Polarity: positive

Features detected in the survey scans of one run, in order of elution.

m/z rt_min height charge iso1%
661.629 17.54 7.1e1 - -
744.592 17.54 6.4e1 - -
471.369 17.54 6.2e1 - -
457.355 17.54 5.2e1 - -
660.647 17.55 1.0e2 - -
569.474 17.55 1.0e2 - -
664.671 17.55 8.6e1 - -
583.480 17.55 8.3e1 - -
688.667 17.55 7.7e1 - -
490.426 17.55 7.0e1 - -
407.332 17.55 6.7e1 - -
758.612 17.55 3.9e1 - -
430.320 17.55 3.2e1 - -
515.429 17.56 9.7e1 - -
379.306 17.56 8.6e1 - -
674.646 17.56 7.9e1 - -
713.587 17.56 5.8e1 - -
354.286 17.56 5.1e1 - -
679.452 17.56 4.0e1 - -
494.453 17.56 1.1e2 - -
646.621 17.56 1.1e2 - -
613.531 17.56 1.1e2 - -
495.450 17.56 1.0e2 - -
662.647 17.56 1.0e2 - -
742.636 17.56 7.6e1 - -
652.675 17.56 6.9e1 - -
610.197 17.56 6.0e1 - -
690.542 17.56 5.2e1 - -
398.366 17.56 4.3e1 - -
509.473 17.57 1.1e2 - -
521.480 17.57 1.1e2 - -
489.410 17.57 1.0e2 - -
559.493 17.57 9.6e1 - -
663.646 17.57 7.2e1 - -
500.414 17.57 5.9e1 - -
702.681 17.57 5.1e1 - -
331.213 17.57 3.3e1 - -
610.527 17.58 1.1e2 - -
464.413 17.58 1.0e2 - -
525.509 17.58 9.2e1 - -
447.367 17.58 8.8e1 - -
626.541 17.58 7.8e1 - -
575.429 17.58 7.2e1 - -
688.536 17.58 5.3e1 - -
788.616 17.58 4.9e1 - -
291.256 17.58 4.4e1 - -
998.299 17.58 4.2e1 1 93
561.504 17.59 9.4e1 - -
746.571 17.59 6.9e1 - -
740.632 17.59 6.6e1 - -
422.369 17.59 5.6e1 - -
405.319 17.59 5.5e1 - -
774.600 17.59 3.9e1 - -
636.642 17.60 1.1e2 - -
565.549 17.60 1.1e2 - -
558.483 17.60 1.0e2 - -
629.536 17.60 8.6e1 - -
467.421 17.60 8.5e1 - -
713.623 17.60 7.5e1 - -
381.323 17.60 5.6e1 - -
498.498 17.60 5.1e1 - -
420.350 17.60 5.0e1 - -
556.579 17.60 3.8e1 - -
182.193 17.60 3.2e1 - -
660.637 17.61 1.1e2 - -
429.318 17.61 1.0e2 - -
579.563 17.61 9.2e1 - -
232.019 17.61 6.2e1 - -
667.589 17.61 6.1e1 - -
663.663 17.61 5.4e1 - -
358.264 17.61 4.9e1 - -
761.595 17.61 4.8e1 - -
1000.293 17.61 3.6e1 - -
482.837 17.61 3.2e1 - -
217.108 17.61 1.0e2 - -
415.306 17.61 9.7e1 - -
643.546 17.61 9.6e1 - -
425.372 17.61 8.3e1 - -
609.611 17.61 7.2e1 - -
457.348 17.61 6.2e1 - -
229.142 17.61 6.1e1 - -
315.180 17.61 3.7e1 - -
403.303 17.61 3.6e1 - -
528.547 17.61 3.4e1 - -
327.256 17.61 3.4e1 - -
371.283 17.62 8.5e1 - -
415.299 17.62 8.3e1 - -
751.537 17.62 7.7e1 - -
625.538 17.62 7.4e1 - -
215.127 17.62 6.2e1 - -
765.541 17.62 5.3e1 - -
217.106 17.63 1.1e2 - -
630.591 17.63 1.1e2 - -
313.237 17.63 1.0e2 - -
707.526 17.63 8.6e1 - -
674.659 17.63 7.2e1 - -
359.242 17.63 5.7e1 - -
745.583 17.63 5.2e1 - -
635.428 17.63 4.2e1 - -
533.371 17.64 1.0e2 - -
